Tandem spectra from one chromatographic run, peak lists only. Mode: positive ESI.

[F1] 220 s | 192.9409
> 84.960(999)
> 93.009(194)
> 100.971(147)
> 113.016(150)
> 116.993(81)
> 119.009(79)
> 122.957(154)
> 131.012(499)
> 132.985(194)
> 135.956(196)
> 147.006(112)
> 148.954(111)
> 175.033(137)
> 192.944(136)

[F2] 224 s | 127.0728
> 58.064(114)
> 64.999(231)
> 67.049(151)
> 69.036(150)
> 70.979(114)
> 75.003(335)
> 76.931(105)
> 76.997(761)
> 79.013(999)
> 81.032(202)
> 92.990(156)
> 95.008(794)
> 107.027(102)
> 109.025(318)

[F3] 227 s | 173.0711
> 68.982(394)
> 69.069(150)
> 82.998(103)
> 84.960(188)
> 86.991(113)
> 94.962(161)
> 98.993(321)
> 106.952(121)
> 122.945(106)
> 124.965(721)
> 136.932(382)
> 140.959(349)
> 141.002(150)
> 154.977(999)

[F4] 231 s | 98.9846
> 70.941(38)
> 70.979(490)
> 82.941(41)
> 89.976(67)
> 98.985(999)

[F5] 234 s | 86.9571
> 59.007(45)
> 68.983(999)
> 69.068(83)
> 84.959(45)
> 86.960(930)

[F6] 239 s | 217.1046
> 84.959(238)
> 94.999(105)
> 108.966(241)
> 128.955(190)
> 154.948(108)
> 156.865(84)
> 166.955(118)
> 170.938(152)
> 180.918(147)
> 180.971(339)
> 198.931(509)
> 198.974(164)
> 199.913(141)
> 217.105(999)

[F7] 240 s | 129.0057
> 56.943(332)
> 68.982(487)
> 70.953(105)
> 76.996(57)
> 79.014(106)
> 83.011(140)
> 84.959(322)
> 94.995(97)
> 95.009(147)
> 97.005(999)
> 100.933(99)
> 100.954(144)
> 116.934(106)
> 118.920(73)

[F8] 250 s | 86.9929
> 56.941(46)
> 68.982(999)
> 69.031(100)

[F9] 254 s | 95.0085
> 62.982(83)
> 68.983(49)
> 75.001(92)
> 84.957(81)
> 88.955(17)
> 92.994(88)
> 95.010(999)

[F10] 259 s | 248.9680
> 84.960(114)
> 124.988(293)
> 126.969(164)
> 144.926(183)
> 157.050(273)
> 177.903(242)
> 182.937(157)
> 184.882(132)
> 184.961(222)
> 198.934(999)
> 208.874(119)
> 212.947(486)
> 216.959(168)
> 230.933(107)

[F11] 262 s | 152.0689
> 59.073(412)
> 67.016(999)
> 75.001(302)
> 85.008(186)
> 85.964(268)
> 88.952(258)
> 95.933(422)
> 98.974(759)
> 100.929(200)
> 101.954(890)
> 108.038(708)
> 122.968(212)
> 134.025(252)
> 135.106(271)

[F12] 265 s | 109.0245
> 59.006(63)
> 76.994(13)
> 79.013(231)
> 90.976(33)
> 95.007(60)
> 107.008(64)
> 109.025(999)

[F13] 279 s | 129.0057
> 56.942(553)
> 56.963(81)
> 66.934(86)
> 68.981(206)
> 76.997(125)
> 79.012(395)
> 83.009(304)
> 84.961(663)
> 85.014(66)
> 94.989(106)
> 97.005(999)
> 100.931(194)
> 100.952(73)
> 101.038(83)

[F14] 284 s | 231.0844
> 84.961(287)
> 124.936(168)
> 154.959(143)
> 156.889(106)
> 166.906(180)
> 166.957(86)
> 168.965(87)
> 180.974(135)
> 182.934(89)
> 186.903(98)
> 194.912(125)
> 198.937(103)
> 205.901(124)
> 231.083(999)

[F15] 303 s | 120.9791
> 62.984(98)
> 75.004(71)
> 84.960(999)
> 88.954(885)
> 89.019(134)
> 91.032(49)
> 92.975(48)
> 93.012(489)
> 102.971(942)
> 103.007(354)
> 103.037(69)
> 104.938(50)
> 120.980(329)

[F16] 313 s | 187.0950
> 81.966(191)
> 84.962(245)
> 105.069(114)
> 124.965(356)
> 125.006(157)
> 136.931(394)
> 138.980(999)
> 140.987(169)
> 151.008(223)
> 152.949(228)
> 154.978(191)
> 156.993(205)
> 168.992(439)
> 187.092(507)

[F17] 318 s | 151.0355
> 73.003(113)
> 75.003(158)
> 82.958(194)
> 84.957(185)
> 86.960(181)
> 87.961(100)
> 88.997(730)
> 100.955(155)
> 103.014(999)
> 110.953(144)
> 118.968(169)
> 119.010(390)
> 121.013(114)
> 133.023(391)

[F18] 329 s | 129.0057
> 53.948(127)
> 55.053(190)
> 56.942(304)
> 56.967(141)
> 58.963(88)
> 59.047(131)
> 68.982(381)
> 78.983(89)
> 79.013(137)
> 83.010(329)
> 84.958(169)
> 85.014(288)
> 97.005(999)
> 100.933(124)

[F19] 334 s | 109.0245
> 56.991(29)
> 72.002(85)
> 72.018(12)
> 79.012(177)
> 85.959(60)
> 91.056(8)
> 107.009(46)
> 109.025(999)

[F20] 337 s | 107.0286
> 56.965(210)
> 59.008(482)
> 59.032(137)
> 74.932(151)
> 75.003(999)
> 77.016(50)
> 84.961(53)
> 88.955(235)
> 89.016(367)
> 97.959(155)
> 107.025(70)

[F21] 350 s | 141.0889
> 56.990(244)
> 79.014(452)
> 95.010(968)
> 97.080(325)
> 101.958(369)
> 122.948(493)
> 123.010(999)

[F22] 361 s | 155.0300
> 62.980(40)
> 75.003(121)
> 76.999(211)
> 84.960(191)
> 92.994(238)
> 95.009(999)
> 106.953(81)
> 123.005(189)
> 124.963(117)
> 146.911(56)

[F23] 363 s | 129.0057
> 56.940(122)
> 84.081(72)
> 84.960(588)
> 85.013(95)
> 85.026(84)
> 90.903(106)
> 97.005(860)
> 100.932(999)
> 101.009(177)
> 101.062(111)
> 104.966(81)
> 109.025(387)
> 110.957(181)
> 110.986(126)

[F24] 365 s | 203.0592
> 56.965(473)
> 84.960(765)
> 100.991(146)
> 111.077(138)
> 115.006(126)
> 122.968(305)
> 127.971(120)
> 128.985(241)
> 138.965(385)
> 145.013(121)
> 152.979(999)
> 160.918(107)
> 166.997(508)
> 185.003(128)

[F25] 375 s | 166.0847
> 110.953(93)
> 116.958(32)
> 116.985(25)
> 120.005(6)
> 133.961(35)
> 133.978(94)
> 134.021(35)
> 134.956(31)
> 140.949(56)
> 142.932(16)
> 156.939(124)
> 156.970(18)
> 156.988(10)
> 166.085(999)

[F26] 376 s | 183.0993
> 83.084(22)
> 119.012(37)
> 120.987(43)
> 133.023(85)
> 136.932(55)
> 136.987(23)
> 141.957(54)
> 143.944(31)
> 150.910(22)
> 150.990(81)
> 151.007(32)
> 151.033(90)
> 165.050(99)
> 183.099(999)

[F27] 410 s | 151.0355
> 73.004(195)
> 78.985(75)
> 84.960(93)
> 86.956(320)
> 88.999(443)
> 103.014(999)
> 118.962(172)
> 119.010(295)
> 122.966(79)
> 123.102(117)
> 123.952(143)
> 132.903(175)
> 133.029(493)
> 146.970(138)

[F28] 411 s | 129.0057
> 55.933(57)
> 56.942(498)
> 56.965(48)
> 68.983(202)
> 76.998(330)
> 79.014(309)
> 83.931(52)
> 84.960(399)
> 85.012(319)
> 95.004(41)
> 97.004(999)
> 100.932(175)
> 101.950(133)
> 109.021(96)

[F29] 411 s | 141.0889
> 76.927(999)
> 76.945(159)
> 76.997(359)
> 78.958(488)
> 79.013(561)
> 81.070(271)
> 84.956(305)
> 96.077(465)
> 96.929(294)
> 96.947(70)
> 109.024(941)
> 118.920(217)
> 122.950(606)
> 122.979(41)

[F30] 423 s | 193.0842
> 68.983(106)
> 84.960(999)
> 112.988(178)
> 124.937(169)
> 128.967(108)
> 131.011(192)
> 132.986(94)
> 133.089(185)
> 160.887(65)
> 160.937(104)
> 160.982(251)
> 161.018(51)
> 174.889(53)
> 174.956(63)

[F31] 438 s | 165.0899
> 56.941(178)
> 57.019(190)
> 84.960(342)
> 86.953(550)
> 88.969(999)
> 98.958(276)
> 100.933(602)
> 103.014(234)
> 116.931(175)
> 116.990(239)
> 117.029(441)
> 132.903(167)
> 146.961(279)
> 147.003(446)

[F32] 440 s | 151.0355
> 68.984(105)
> 84.960(101)
> 86.955(354)
> 88.954(240)
> 88.999(330)
> 90.980(159)
> 96.992(124)
> 100.954(192)
> 103.014(999)
> 118.972(116)
> 119.011(286)
> 121.016(127)
> 132.902(168)
> 133.024(360)

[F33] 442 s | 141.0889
> 76.998(490)
> 79.014(999)
> 82.949(134)
> 82.960(177)
> 84.960(265)
> 90.917(95)
> 95.007(338)
> 95.088(427)
> 96.927(122)
> 107.005(95)
> 108.974(189)
> 109.023(224)
> 122.949(265)
> 122.995(156)

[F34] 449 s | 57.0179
> 55.003(564)
> 55.052(999)

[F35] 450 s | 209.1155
> 68.982(260)
> 84.960(999)
> 102.951(724)
> 112.073(326)
> 114.986(619)
> 121.008(439)
> 129.923(406)
> 130.981(265)
> 144.993(380)
> 156.953(679)
> 158.977(381)
> 161.036(293)
> 170.932(427)
> 172.994(336)

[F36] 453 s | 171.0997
> 90.996(75)
> 96.972(120)
> 104.958(162)
> 105.006(77)
> 120.922(107)
> 120.955(261)
> 121.006(773)
> 122.968(999)
> 129.930(88)
> 135.019(210)
> 138.963(243)
> 139.016(131)
> 152.981(215)
> 153.029(135)

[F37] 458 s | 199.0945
> 62.936(120)
> 84.960(999)
> 88.949(85)
> 120.953(117)
> 121.010(178)
> 122.971(177)
> 124.940(214)
> 136.983(103)
> 138.963(143)
> 148.954(75)
> 150.965(310)
> 154.949(339)
> 180.972(147)
> 181.006(148)

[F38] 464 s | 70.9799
> 70.981(384)
> 71.049(999)
> 71.080(12)
> 71.448(15)

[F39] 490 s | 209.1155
> 114.988(52)
> 130.969(63)
> 144.988(91)
> 161.942(37)
> 162.984(64)
> 169.109(36)
> 176.965(73)
> 179.998(36)
> 183.959(36)
> 190.943(71)
> 190.960(68)
> 190.981(86)
> 199.959(32)
> 209.113(999)

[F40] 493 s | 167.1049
> 84.960(999)
> 88.953(359)
> 104.947(226)
> 105.010(318)
> 106.974(364)
> 107.028(253)
> 109.023(209)
> 120.953(163)
> 121.064(146)
> 134.943(340)
> 134.969(207)
> 136.983(266)
> 137.037(247)
> 148.998(271)

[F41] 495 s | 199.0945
> 84.961(999)
> 91.053(139)
> 98.974(130)
> 106.975(101)
> 120.954(147)
> 124.937(133)
> 134.943(267)
> 136.987(199)
> 148.961(115)
> 150.961(187)
> 151.003(97)
> 161.942(149)
> 166.958(466)
> 199.092(123)

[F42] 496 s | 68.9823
> 59.968(999)

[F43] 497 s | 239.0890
> 84.956(153)
> 160.937(999)
> 167.921(516)
> 174.954(538)
> 177.006(274)
> 178.984(255)
> 188.906(162)
> 188.937(446)
> 189.931(234)
> 192.975(254)
> 202.924(181)
> 206.899(186)
> 206.957(201)
> 239.088(432)

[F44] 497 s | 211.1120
> 50.052(10)
> 123.010(141)
> 123.059(6)
> 132.897(40)
> 178.963(67)
> 178.988(45)
> 179.025(106)
> 179.956(37)
> 192.905(118)
> 192.941(80)
> 193.025(92)
> 193.045(72)
> 195.231(13)
> 211.111(999)

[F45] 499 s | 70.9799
> 70.981(204)
> 71.049(999)
> 71.091(14)
> 71.288(13)
> 71.400(11)

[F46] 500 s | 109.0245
> 56.942(93)
> 76.998(59)
> 79.013(156)
> 84.961(58)
> 99.962(88)
> 109.025(999)

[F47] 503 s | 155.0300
> 62.982(115)
> 64.997(104)
> 75.002(111)
> 76.999(113)
> 90.903(142)
> 90.980(40)
> 92.994(129)
> 95.007(999)
> 105.004(47)
> 106.954(123)
> 123.002(108)
> 124.965(134)
> 128.967(47)
> 140.969(52)

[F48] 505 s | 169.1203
> 89.000(126)
> 93.972(142)
> 96.995(182)
> 103.012(222)
> 104.927(181)
> 108.970(196)
> 118.920(708)
> 118.952(200)
> 119.010(999)
> 134.022(134)
> 136.930(817)
> 137.008(243)
> 151.003(192)
> 169.121(716)

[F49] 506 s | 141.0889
> 55.056(135)
> 58.062(129)
> 63.941(94)
> 76.927(314)
> 76.997(836)
> 79.012(999)
> 80.996(144)
> 84.961(306)
> 97.028(264)
> 107.009(181)
> 108.978(153)
> 109.025(543)
> 122.917(88)
> 122.955(274)

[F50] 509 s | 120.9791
> 84.960(162)
> 88.953(999)
> 93.013(74)
> 102.973(281)
> 103.006(140)
> 104.935(61)
> 107.027(67)
> 120.978(242)

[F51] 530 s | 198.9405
> 58.960(92)
> 84.960(999)
> 91.053(98)
> 98.062(126)
> 106.974(96)
> 111.080(107)
> 113.001(90)
> 124.939(181)
> 134.944(138)
> 151.002(188)
> 157.929(143)
> 166.994(85)
> 180.970(84)
> 198.939(124)

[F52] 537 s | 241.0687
> 84.960(999)
> 86.955(376)
> 128.961(611)
> 135.115(636)
> 162.942(787)
> 178.885(534)
> 181.063(428)
> 181.093(928)
> 190.929(337)
> 199.957(674)
> 208.947(581)
> 222.908(630)
> 222.981(519)
> 241.067(620)

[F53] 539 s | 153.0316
> 58.961(100)
> 81.964(46)
> 84.959(44)
> 88.952(325)
> 105.006(126)
> 116.986(60)
> 120.957(120)
> 120.978(762)
> 121.045(165)
> 134.954(58)
> 135.026(172)
> 136.922(104)
> 143.959(45)
> 153.030(999)

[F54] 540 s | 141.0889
> 55.054(218)
> 56.965(112)
> 67.053(167)
> 76.925(104)
> 76.997(265)
> 79.013(999)
> 84.957(134)
> 91.957(226)
> 95.008(184)
> 96.927(139)
> 104.905(85)
> 109.022(220)
> 118.963(159)
> 138.959(103)

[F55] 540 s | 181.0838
> 75.005(45)
> 84.960(999)
> 88.980(60)
> 116.929(138)
> 118.981(42)
> 125.951(71)
> 134.942(149)
> 139.917(41)
> 163.015(121)

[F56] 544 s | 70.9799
> 68.195(69)
> 70.980(999)

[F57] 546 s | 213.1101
> 84.959(11)
> 134.957(21)
> 163.935(11)
> 180.949(208)
> 181.087(83)
> 187.957(53)
> 194.909(75)
> 194.930(24)
> 194.964(17)
> 195.992(31)
> 213.109(999)

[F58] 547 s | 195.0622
> 84.960(168)
> 116.985(90)
> 130.962(36)
> 133.064(57)
> 135.099(75)
> 139.007(32)
> 148.956(75)
> 162.992(258)
> 169.933(63)
> 176.953(55)
> 176.994(39)
> 177.050(47)
> 185.978(61)
> 195.064(999)

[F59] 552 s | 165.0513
> 56.942(606)
> 68.982(263)
> 84.959(205)
> 86.954(323)
> 87.018(208)
> 88.968(799)
> 100.932(999)
> 101.010(218)
> 103.013(358)
> 104.991(177)
> 106.956(165)
> 116.993(146)
> 117.031(348)
> 133.028(284)

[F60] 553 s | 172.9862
> 61.040(23)
> 106.952(13)
> 109.100(34)
> 123.005(13)
> 127.007(95)
> 131.031(21)
> 140.927(16)
> 140.957(43)
> 141.002(36)
> 144.963(94)
> 154.950(47)
> 154.975(129)
> 159.993(20)
> 172.987(999)

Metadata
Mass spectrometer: 6545 Q-TOF LC/MS
Run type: blank
Data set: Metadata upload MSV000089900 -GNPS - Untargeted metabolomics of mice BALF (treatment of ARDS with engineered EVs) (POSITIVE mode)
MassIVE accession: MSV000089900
